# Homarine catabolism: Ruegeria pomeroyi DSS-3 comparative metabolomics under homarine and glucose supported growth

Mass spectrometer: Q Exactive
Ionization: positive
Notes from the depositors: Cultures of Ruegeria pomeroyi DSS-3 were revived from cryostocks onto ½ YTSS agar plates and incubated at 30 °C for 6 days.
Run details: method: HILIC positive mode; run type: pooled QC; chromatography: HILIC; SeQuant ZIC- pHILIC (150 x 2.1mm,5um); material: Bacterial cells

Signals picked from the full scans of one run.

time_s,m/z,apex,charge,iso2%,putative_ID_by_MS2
90,308.2426,1.6e5,-,-,
91,303.1434,5.0e5,-,-,
91,470.2592,1.6e5,-,-,
91,324.2376,9.8e5,1,-,C15H34NO6+
91,367.2687,3.0e5,-,-,
91,322.2219,1.6e5,-,-,
91,317.2149,2.3e5,-,-,
92,149.0232,3.5e5,1,-,
92,118.0653,3.6e5,-,-,
92,338.1805,1.8e6,1,-,C14H28NO8+
92,385.2986,2.8e5,-,-,
94,309.2267,5.2e5,-,-,
94,326.2533,2.9e5,-,-,
94,290.1594,1.5e5,-,-,
95,308.1700,1.7e5,-,-,
96,99.0444,1.4e6,-,-,
96,350.2170,2.0e5,-,-,
97,228.1956,2.0e5,1,-,
97,287.1485,4.6e5,-,-,
97,294.1543,3.4e5,-,-,
97,230.1748,2.5e5,-,-,
97,322.1857,4.8e5,-,-,
99,249.1330,1.9e6,1,1,
99,266.1595,3.3e6,1,-,C11H24NO6+
99,251.1850,2.9e5,-,-,
99,244.1906,2.3e5,-,-,
99,340.2325,1.5e5,-,-,
99,163.1327,4.7e5,-,-,
99,220.1460,3.6e5,-,-,
101,352.1599,1.5e5,1,-,
101,460.2748,1.5e5,-,-,
102,223.1174,2.4e5,-,-,
103,240.1438,3.6e5,-,-,
103,171.1490,5.6e5,-,-,
103,195.1226,1.9e5,1,-,
106,196.1695,2.2e5,-,-,
107,388.2537,2.1e5,-,-,
107,432.2801,1.7e5,1,-,
107,193.1434,1.6e5,-,-,
108,219.0568,1.5e5,1,-,
108,99.0920,5.5e5,1,-,
110,344.2277,2.2e5,-,-,
110,267.1437,1.8e5,-,-,
110,284.1701,2.3e5,1,-,
111,156.1382,3.6e5,1,-,
111,184.1695,1.5e6,-,-,
112,185.1728,1.7e5,-,-,
114,87.0922,6.5e5,-,-,
114,101.0713,3.0e5,-,-,
115,300.2014,1.8e5,1,-,
121,239.1487,2.1e5,-,-,
121,272.1853,2.9e5,1,-,
121,151.0913,1.7e5,1,-,
127,102.0917,5.9e5,1,-,
127,212.1490,1.4e6,1,-,
127,195.1225,7.6e6,1,-,
127,133.0859,2.3e5,-,-,
127,114.0915,3.4e6,1,-,
128,130.0863,1.7e5,-,-,
128,284.1337,1.6e5,-,-,
128,177.1120,1.6e5,-,-,
129,239.1388,4.2e5,-,-,
132,213.0731,2.6e5,1,-,
133,110.0603,2.0e5,1,-,
133,267.1436,5.6e5,1,2,
133,249.1330,1.9e5,1,-,
134,284.1701,1.1e6,1,3,C11H26NO7+
134,135.0965,3.7e5,1,3,
134,264.1076,1.6e5,1,-,
134,99.0444,1.4e5,-,-,
134,151.0964,1.4e6,1,2,
134,168.1229,6.8e5,1,18,
134,202.1800,3.7e6,1,-,
134,314.1847,2.6e5,-,-,
134,132.1019,1.8e5,1,-,
135,100.0761,3.4e5,1,-,
137,101.0713,1.8e5,-,-,
137,320.1701,3.6e5,1,-,
137,87.0922,2.8e5,-,-,
137,392.1911,2.2e5,-,-,
138,87.0922,2.0e5,-,-,
138,86.0606,1.9e5,1,-,
140,87.0922,1.6e5,-,-,
145,124.0394,3.8e5,-,-,
151,200.2372,7.0e5,1,1,
166,123.0554,3.1e5,-,-,
190,87.0922,3.3e5,-,-,
190,101.0713,1.6e5,-,-,
207,153.0737,6.5e5,-,-,
207,171.0842,1.2e6,1,1,
221,170.0810,1.1e6,-,-,
221,152.0705,1.5e5,-,-,
248,130.1590,3.0e6,1,-,C8H20N+
248,181.1272,1.2e6,-,-,
248,164.1007,3.0e5,-,-,
248,144.1746,1.9e5,-,-,
267,87.0922,1.7e6,-,-,
267,101.0713,6.1e5,-,-,
267,568.2962,3.7e5,1,-,
267,85.0766,2.0e5,-,-,
267,73.0767,2.0e5,-,-,
267,103.0869,1.8e5,-,-,
267,111.0919,1.4e5,-,-,
267,97.0764,1.4e5,-,-,
267,141.1134,1.4e5,-,-,
272,88.0762,3.8e5,-,-,
281,166.0800,5.2e5,1,-,
281,383.1527,1.6e5,-,-,
282,87.0922,2.7e5,-,-,
282,101.0713,1.4e5,-,-,
293,268.1037,6.1e6,1,1,
296,144.1382,1.9e5,-,-,
303,136.0617,1.5e6,-,-,C5H6N5+
303,118.0653,2.8e5,-,-,
318,120.0809,7.4e5,1,-,
318,166.0862,9.2e5,1,-,C9H12NO2+
318,118.0653,2.6e5,-,-,
328,174.1364,2.3e5,-,-,
333,143.0833,1.5e5,-,-,
337,143.0832,3.0e5,-,-,
338,87.0922,2.2e5,-,-,
342,143.0832,6.5e5,-,-,
345,143.0832,7.6e5,-,-,
346,87.0922,6.7e5,-,-,
346,101.0712,2.9e5,-,-,
354,178.1225,1.6e5,-,-,
356,118.0653,3.1e5,1,-,
357,122.0965,2.3e6,-,-,
359,123.0998,2.1e5,-,-,
360,144.0841,1.4e5,-,-,
361,143.0832,2.0e6,-,-,
362,199.1268,2.3e6,-,-,
362,200.1335,6.8e5,-,-,
362,60.0451,1.5e5,-,-,
363,136.1120,3.7e5,-,-,
363,140.0676,3.3e5,-,-,
363,138.0549,2.2e6,-,-,C7H8NO2+
363,143.0832,2.0e6,-,-,
364,92.0374,6.4e5,-,-,
364,139.0584,1.7e5,-,-,
365,141.0736,8.0e7,-,-,
365,142.0798,2.3e7,-,-,
365,97.0844,7.2e5,-,-,
365,143.0780,4.5e5,-,-,
365,98.0906,2.4e5,-,-,
366,87.0922,3.7e5,-,-,
366,101.0713,1.5e5,-,-,
367,100.0761,1.4e5,-,-,
376,61.0404,1.8e5,-,-,
380,118.0653,2.3e5,-,-,
383,87.0922,3.8e5,-,-,
383,101.0713,1.7e5,-,-,
389,161.0920,1.5e5,-,-,
406,137.0457,3.4e5,1,-,
406,118.0653,2.9e5,-,-,
412,118.0653,2.6e5,-,-,
417,118.0653,2.8e5,-,-,
417,162.0760,5.1e5,-,-,
419,90.0918,5.5e5,-,-,
428,132.1019,4.6e5,1,-,
431,197.1222,9.3e5,1,-,
431,138.0882,2.3e5,-,-,
431,196.1159,1.7e5,-,-,
435,141.0737,3.1e5,-,-,
437,107.0720,1.8e5,-,-,
438,169.2570,8.2e5,1,-,
438,118.0518,1.6e5,-,-,
438,85.1327,2.9e7,1,-,
438,127.0727,3.5e5,-,-,
438,107.0720,1.9e5,-,-,
439,155.0728,1.6e5,-,-,
439,84.1265,2.2e5,-,-,
440,66.1160,1.4e6,-,-,
440,136.0506,7.5e5,1,6,
440,153.0770,3.2e6,1,-,
440,164.0566,4.0e5,1,-,
440,186.0385,1.7e5,-,-,
441,68.1301,6.1e5,1,-,
445,112.0508,3.3e5,-,-,
445,234.0769,3.6e5,-,-,
445,117.0485,1.4e7,1,-,
445,233.0893,1.1e6,-,-,
445,87.0939,4.0e5,-,-,
445,118.0653,2.7e5,-,-,
446,139.0302,1.9e5,-,-,
447,144.9820,4.2e5,-,-,
447,119.0527,2.3e5,-,-,
447,116.0515,3.5e5,-,-,
448,87.0940,4.6e5,1,-,
450,146.9802,1.9e5,-,-,
450,141.1133,1.9e5,-,-,
450,133.0989,1.3e6,1,-,
451,87.0940,4.4e5,-,-,
451,86.0605,2.6e5,1,-,
452,62.0608,1.6e5,-,-,
456,190.1072,8.3e5,1,-,C8H16NO4+
456,114.0915,2.3e5,-,-,
457,118.0653,2.9e5,-,-,
457,136.1120,2.3e5,-,-,
457,60.0451,2.2e5,1,-,
458,181.0112,4.1e7,1,-,
458,180.0081,7.2e5,-,-,
459,171.1127,1.1e6,-,-,C8H15N2O2+
459,60.0645,2.2e5,-,-,
461,139.0501,1.7e5,-,-,
463,61.0404,1.6e5,-,-,
463,139.0501,1.9e5,-,-,
466,123.1031,2.7e5,-,-,
467,182.1530,2.0e5,-,-,
467,124.1001,3.0e7,-,-,
467,118.0864,6.0e6,1,1,
467,123.0969,8.0e5,-,-,
470,118.1228,1.2e6,1,-,
472,137.0457,4.0e5,-,-,
486,141.0737,5.1e5,1,-,
486,85.1327,2.8e5,-,-,
486,87.0922,2.8e5,-,-,
486,101.0713,1.5e5,-,-,
486,142.0800,1.5e5,-,-,
487,139.1427,3.9e5,-,-,
490,141.0737,1.7e6,-,-,
490,85.1327,9.8e5,-,-,
490,87.0922,8.6e5,-,-,
490,124.1001,7.1e5,-,-,
490,181.0114,6.8e5,-,-,
490,142.0800,5.0e5,1,-,
490,101.0713,4.5e5,-,-,
490,199.1268,2.2e5,-,-,
490,73.0767,1.5e5,-,-,
495,118.0654,2.7e5,-,-,
497,105.0743,1.6e5,-,-,
498,104.0709,3.6e6,-,-,
498,134.0812,3.2e5,-,-,
499,141.0736,3.3e6,1,2,
499,181.0113,1.8e6,-,-,
499,568.2959,1.7e6,-,-,
499,124.1001,1.6e6,-,-,
499,142.0799,1.0e6,1,-,
499,87.0922,2.1e5,-,-,
499,85.1327,1.6e5,-,-,
501,118.0653,3.1e5,-,-,
510,141.0736,1.8e6,-,-,
510,181.0113,7.6e5,-,-,
510,568.2961,6.5e5,-,-,
510,124.1001,6.1e5,-,-,
510,87.0922,2.3e5,-,-,
513,118.0653,2.9e5,-,-,
514,112.0508,2.5e5,1,-,
515,141.0736,1.2e6,-,-,
515,87.0922,1.1e6,-,-,
515,85.1327,9.4e5,-,-,
515,101.0713,6.8e5,-,-,
515,181.0113,5.3e5,-,-,
515,124.1001,4.5e5,-,-,
515,142.0799,3.7e5,-,-,
515,73.0766,1.7e5,-,-,
515,103.0869,1.6e5,-,-,
515,199.1268,1.6e5,-,-,
515,85.0765,1.5e5,-,-,
517,194.1175,7.3e5,-,-,
520,568.2961,5.1e5,-,-,
520,141.0736,2.1e6,-,-,
520,87.0922,1.3e6,-,-,
520,181.0113,9.4e5,-,-,
520,85.1327,9.2e5,-,-,
520,124.1001,7.5e5,-,-,
520,101.0713,6.9e5,-,-,
520,97.0764,2.1e5,-,-,
520,103.0869,1.8e5,-,-,
520,111.0919,1.8e5,-,-,
520,73.0767,1.7e5,-,-,
520,85.0765,1.6e5,-,-,
521,177.0359,6.8e5,1,-,
522,72.0814,1.5e5,1,-,
522,338.3414,2.7e5,1,-,
522,193.0099,1.6e5,-,-,
523,138.0549,3.4e5,-,-,
524,154.0570,3.6e5,-,-,
524,126.1365,8.3e5,1,-,
524,118.0653,3.1e5,-,-,
524,155.0539,1.8e7,-,-,
525,156.0513,2.2e5,-,-,
525,156.0572,8.3e5,-,-,
526,141.0736,2.3e5,-,-,
526,152.0566,4.0e5,-,-,
526,154.0509,1.6e5,-,-,
527,80.1316,3.0e5,-,-,
527,138.0275,1.7e5,-,-,
527,194.0845,2.4e5,-,-,
528,295.1286,2.1e5,-,-,
529,213.0983,3.1e5,-,-,
529,60.0451,2.4e5,-,-,
529,261.1443,7.6e5,-,-,gamma-Glutamylleucine; C11H20N2O5 [M+H]+
529,61.0404,1.6e5,-,-,
530,212.0949,4.1e6,-,-,
533,141.0736,1.1e6,1,-,
533,181.0113,3.7e5,-,-,
533,142.0800,3.4e5,-,-,
533,124.1001,2.9e5,-,-,
533,87.0922,2.2e5,-,-,
534,141.0736,5.2e5,-,-,
534,181.0113,1.7e5,-,-,
534,142.0800,1.4e5,-,-,
535,122.0813,1.8e5,-,-,
537,118.0653,2.7e5,-,-,
537,122.0813,4.2e5,-,-,
541,141.0737,7.1e5,-,-,
541,87.0922,2.4e5,-,-,
541,181.0113,2.2e5,-,-,
541,124.1001,1.6e5,-,-,
542,215.0814,2.7e5,-,-,
545,122.0813,8.1e5,-,-,
548,118.0653,2.9e5,-,-,
552,143.0814,5.3e5,-,-,
557,130.1590,1.2e6,1,-,
557,118.0653,3.7e5,-,-,
560,710.0704,2.0e5,-,-,
562,159.1208,3.9e5,-,-,
562,136.1120,1.9e5,-,-,
564,116.0708,1.5e6,1,-,
564,158.1175,4.5e6,-,-,
564,714.0643,4.3e5,-,-,
564,553.0583,3.7e5,-,-,
564,551.0613,2.7e5,-,-,
564,70.0658,1.6e5,-,-,
564,179.0404,3.7e5,-,-,
564,393.0500,1.6e5,-,-,
564,285.0466,1.6e5,-,-,
565,719.0575,6.5e5,-,-,
565,177.0434,3.8e5,-,-,
565,122.1083,6.3e5,-,-,
565,77.1097,2.1e5,-,-,
565,121.1021,1.5e5,-,-,
566,713.0663,3.5e6,-,-,
566,711.0692,3.1e6,-,-,
566,123.1146,2.6e6,1,-,
566,717.0604,1.6e6,-,-,
566,709.0723,1.5e6,-,-,
566,118.0653,3.8e5,-,-,
566,194.1175,3.8e5,1,-,
566,60.0451,3.7e5,-,-,
566,554.0567,3.6e5,-,-,
566,555.0554,2.1e5,-,-,
566,716.0609,2.7e5,-,-,
566,550.0627,1.7e5,-,-,
567,338.0498,6.5e5,-,-,
567,712.0674,3.8e5,-,-,
567,499.0565,2.0e5,-,-,
569,707.0754,3.5e5,-,-,
570,118.0653,3.5e5,-,-,
570,336.0528,3.4e5,-,-,
570,342.0440,2.2e5,-,-,
571,162.0952,1.3e6,1,-,
571,130.0499,6.7e5,-,-,
571,115.0868,6.4e5,1,-,
571,497.0594,1.5e5,-,-,
571,340.0470,5.1e5,-,-,
571,446.0534,3.6e5,-,-,
571,60.0644,2.8e5,-,-,
571,448.0504,2.3e5,-,-,
571,162.0895,1.7e5,-,-,
571,391.0530,1.6e5,-,-,
571,144.0654,6.0e6,1,-,C6H10NO3+
571,715.0633,2.7e6,-,-,
571,84.0449,5.3e5,1,-,
571,444.0563,3.1e5,-,-,
571,114.0915,2.0e5,-,-,
571,501.0536,1.5e5,1,49,
572,161.0919,2.0e7,-,-,
572,552.0597,3.6e5,-,-,
573,721.0545,2.1e5,-,-,
574,141.0737,1.1e6,-,-,
574,87.0922,4.1e5,-,-,
574,142.0800,3.6e5,-,-,
574,181.0113,3.2e5,-,-,
574,97.0764,2.1e5,-,-,
574,124.1002,1.9e5,-,-,
574,111.0919,1.9e5,-,-,
586,247.1286,1.1e6,-,-,
590,87.0922,1.4e5,-,-,
591,141.0736,2.0e5,-,-,
592,247.0575,3.9e5,-,-,
593,118.0653,3.2e5,-,-,
594,162.0759,8.2e6,1,1,
594,98.0604,8.6e5,1,-,
594,116.0708,3.8e5,1,-,
599,256.0813,1.7e5,1,-,
599,118.0653,2.8e5,-,-,
600,104.0709,3.5e6,-,-,
600,86.0606,2.4e5,-,-,
601,144.0847,2.3e5,-,-,
601,97.0764,3.7e5,1,-,
602,105.0742,1.6e5,-,-,
602,143.0814,3.6e6,-,-,
603,118.0653,2.5e5,-,-,
603,234.0769,3.0e5,-,-,
610,118.0653,2.8e5,-,-,
612,87.0922,1.1e6,-,-,
612,101.0713,6.1e5,-,-,
612,141.0737,4.3e5,1,-,
